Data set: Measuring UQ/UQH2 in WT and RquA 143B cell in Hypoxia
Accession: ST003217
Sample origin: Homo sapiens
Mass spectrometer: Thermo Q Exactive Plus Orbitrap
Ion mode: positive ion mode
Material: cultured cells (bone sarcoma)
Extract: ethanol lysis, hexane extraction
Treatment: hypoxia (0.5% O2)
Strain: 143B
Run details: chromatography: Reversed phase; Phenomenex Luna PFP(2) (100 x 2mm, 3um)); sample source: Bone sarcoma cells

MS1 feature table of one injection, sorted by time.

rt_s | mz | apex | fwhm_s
237 | 609.576 | 4.4e4 | 4
237 | 618.628 | 3.9e4 | 1
238 | 896.703 | 6.9e4 | 10
238 | 840.656 | 1.7e5 | 14
238 | 777.651 | 1.4e5 | 13
238 | 891.688 | 7.2e4 | 1
238 | 781.583 | 1.5e5 | 3
238 | 878.696 | 7.3e4 | 10
238 | 831.682 | 6.5e4 | 11
238 | 678.533 | 6.1e4 | 3
238 | 737.582 | 5.3e4 | 6
238 | 892.683 | 1.3e5 | 7
238 | 944.710 | 4.5e4 | 1
238 | 877.692 | 5.3e4 | 3
238 | 756.567 | 1.5e5 | 7
238 | 841.714 | 1.3e5 | 2
238 | 868.678 | 1.2e5 | 7
238 | 853.679 | 1.1e5 | 12
238 | 640.637 | 1.0e5 | 4
238 | 893.682 | 7.9e4 | 13
238 | 873.705 | 6.6e4 | 3
238 | 847.636 | 9.1e4 | 8
238 | 894.689 | 8.1e4 | 13
238 | 765.607 | 7.1e4 | 9
238 | 715.531 | 4.4e4 | 1
239 | 628.624 | 1.4e5 | 3
239 | 642.655 | 1.2e5 | 4
239 | 600.609 | 1.2e5 | 4
239 | 626.625 | 1.1e5 | 2
239 | 890.675 | 1.1e5 | 17
239 | 617.639 | 1.1e5 | 4
239 | 602.598 | 5.6e4 | 3
239 | 921.712 | 4.6e4 | 1
239 | 634.646 | 1.2e5 | 2
239 | 872.704 | 6.8e4 | 5
239 | 731.578 | 1.4e5 | 16
239 | 869.682 | 7.8e4 | 10
239 | 872.698 | 7.1e4 | 6
239 | 861.651 | 6.6e4 | 2
239 | 854.691 | 6.4e4 | 12
239 | 694.568 | 1.2e5 | 13
239 | 888.658 | 1.0e5 | 8
239 | 751.561 | 5.2e4 | 1
239 | 846.623 | 1.3e5 | 3
239 | 920.709 | 7.9e4 | 14
239 | 602.607 | 4.5e4 | 3
239 | 756.579 | 1.7e5 | 7
239 | 830.678 | 7.9e4 | 10
239 | 724.527 | 4.2e4 | 2
239 | 849.661 | 1.2e5 | 10
239 | 829.685 | 1.2e5 | 7
239 | 876.677 | 7.8e4 | 12
239 | 918.697 | 6.6e4 | 13
239 | 605.549 | 8.5e4 | 5
239 | 608.576 | 8.2e4 | 3
239 | 946.719 | 4.6e4 | 1
240 | 944.704 | 4.5e4 | 1
240 | 727.564 | 4.4e4 | 2
240 | 781.591 | 1.3e5 | 1
240 | 867.665 | 9.3e4 | 16
240 | 678.524 | 5.6e4 | 2
240 | 676.497 | 5.5e4 | 1
240 | 855.688 | 3.7e4 | 1
240 | 647.457 | 7.6e4 | 1
241 | 921.711 | 3.9e4 | 1
241 | 634.468 | 3.9e4 | 3
241 | 714.508 | 1.0e5 | 9
241 | 757.573 | 5.8e4 | 5
241 | 611.604 | 1.1e5 | 4
241 | 847.627 | 6.0e4 | 1
241 | 751.560 | 4.5e4 | 1
241 | 856.695 | 4.1e4 | 2
241 | 921.719 | 3.9e4 | 1
242 | 843.719 | 1.1e5 | 1
242 | 655.567 | 8.0e4 | 9
242 | 746.881 | 5.2e4 | 1
242 | 656.558 | 3.9e4 | 2
242 | 724.530 | 3.8e4 | 1
242 | 781.590 | 1.4e5 | 6
242 | 847.634 | 6.7e4 | 3
242 | 877.685 | 3.8e4 | 1
242 | 696.494 | 9.5e4 | 5
243 | 921.708 | 4.4e4 | 1
243 | 860.616 | 1.2e5 | 12
243 | 841.704 | 6.6e4 | 1
243 | 944.706 | 3.7e4 | 4
243 | 638.623 | 4.0e4 | 5
243 | 805.589 | 1.0e5 | 9
243 | 868.676 | 9.1e4 | 7
243 | 740.514 | 9.3e4 | 5
243 | 843.666 | 9.2e4 | 1
243 | 846.622 | 1.0e5 | 4
244 | 750.637 | 1.4e5 | 1
244 | 919.700 | 3.8e4 | 5
244 | 895.688 | 4.8e4 | 8
244 | 861.645 | 7.9e4 | 8
244 | 877.691 | 5.4e4 | 7
244 | 724.529 | 3.9e4 | 5
244 | 606.554 | 6.0e4 | 8
244 | 908.632 | 5.1e4 | 2
244 | 750.615 | 1.1e5 | 1
245 | 629.633 | 6.2e4 | 3
245 | 872.710 | 5.0e4 | 5
245 | 863.662 | 1.5e5 | 2
245 | 861.631 | 7.7e4 | 2
246 | 917.735 | 3.9e4 | 4
246 | 605.538 | 1.1e5 | 7
247 | 648.387 | 9.3e4 | 1
247 | 605.550 | 8.7e4 | 5
247 | 846.647 | 7.0e4 | 4
247 | 888.658 | 5.4e4 | 4
247 | 891.703 | 9.2e4 | 12
247 | 849.686 | 8.6e4 | 3
247 | 843.657 | 6.4e4 | 3
247 | 841.671 | 4.0e4 | 2
247 | 777.636 | 3.9e4 | 5
249 | 882.621 | 4.2e4 | 1
249 | 870.539 | 1.0e5 | 1
249 | 962.654 | 1.1e5 | 1
249 | 710.595 | 1.1e5 | 2
249 | 945.615 | 5.8e4 | 1
250 | 700.571 | 4.5e4 | 6
250 | 605.616 | 5.1e4 | 2
250 | 944.701 | 4.9e4 | 3
250 | 843.710 | 3.9e4 | 1
250 | 799.622 | 1.5e5 | 1
250 | 805.570 | 4.9e4 | 1
250 | 846.634 | 4.5e4 | 1
251 | 849.677 | 4.6e4 | 1
251 | 803.541 | 1.2e5 | 2
251 | 811.593 | 1.2e5 | 6
251 | 678.558 | 9.9e4 | 1
251 | 602.596 | 8.2e4 | 9
251 | 629.634 | 7.7e4 | 6
251 | 605.542 | 4.1e4 | 1
251 | 613.397 | 4.0e4 | 2
251 | 970.708 | 1.1e5 | 2
251 | 730.608 | 8.0e4 | 1
251 | 805.584 | 3.8e4 | 1
252 | 910.642 | 8.3e4 | 2
252 | 631.365 | 6.4e4 | 2
252 | 664.451 | 4.4e4 | 3
252 | 966.624 | 4.3e4 | 1
252 | 865.676 | 4.3e4 | 2
252 | 817.643 | 6.2e4 | 9
252 | 849.689 | 5.2e4 | 5
252 | 861.661 | 4.9e4 | 2
253 | 606.630 | 7.0e4 | 5
253 | 605.607 | 7.0e4 | 4
253 | 603.965 | 6.2e4 | 8
253 | 942.611 | 4.5e4 | 2
253 | 892.707 | 4.1e4 | 4
253 | 938.666 | 3.9e4 | 3
253 | 750.557 | 3.8e4 | 1
253 | 606.619 | 5.3e4 | 6
253 | 856.522 | 4.3e4 | 3
253 | 707.023 | 4.0e4 | 6
253 | 648.481 | 3.8e4 | 5
253 | 660.421 | 1.6e5 | 2
254 | 941.612 | 9.6e4 | 2
254 | 708.555 | 9.3e4 | 2
254 | 962.674 | 6.2e4 | 2
254 | 950.632 | 6.1e4 | 1
254 | 955.570 | 5.9e4 | 1
254 | 637.358 | 4.8e4 | 1
254 | 813.607 | 1.6e5 | 5
254 | 861.664 | 5.3e4 | 7
254 | 756.554 | 4.6e4 | 5
254 | 680.479 | 4.5e4 | 7
254 | 678.494 | 3.8e4 | 3
254 | 661.521 | 8.0e4 | 1
254 | 642.423 | 4.4e4 | 1
254 | 932.622 | 4.4e4 | 2
254 | 677.499 | 4.6e4 | 6
255 | 611.600 | 1.1e5 | 25
255 | 660.665 | 7.1e4 | 7
255 | 601.611 | 6.3e4 | 9
255 | 658.652 | 6.2e4 | 12
255 | 644.635 | 4.8e4 | 15
255 | 865.677 | 4.4e4 | 3
255 | 730.560 | 4.3e4 | 3
255 | 755.563 | 4.0e4 | 2
255 | 896.672 | 7.4e4 | 2
255 | 623.383 | 4.7e4 | 1
255 | 901.619 | 4.5e4 | 2
255 | 781.564 | 4.4e4 | 7
255 | 632.485 | 1.0e5 | 7
255 | 767.571 | 5.4e4 | 1
255 | 664.551 | 4.4e4 | 1
256 | 865.687 | 3.8e4 | 2
256 | 632.985 | 8.5e4 | 8
256 | 603.457 | 8.1e4 | 8
256 | 922.677 | 4.4e4 | 2
256 | 678.482 | 4.0e4 | 1
256 | 662.511 | 5.6e4 | 7
256 | 727.432 | 8.9e4 | 2
256 | 804.582 | 6.0e4 | 3
256 | 677.478 | 5.6e4 | 1
257 | 627.534 | 8.2e4 | 1
257 | 777.546 | 1.7e5 | 2
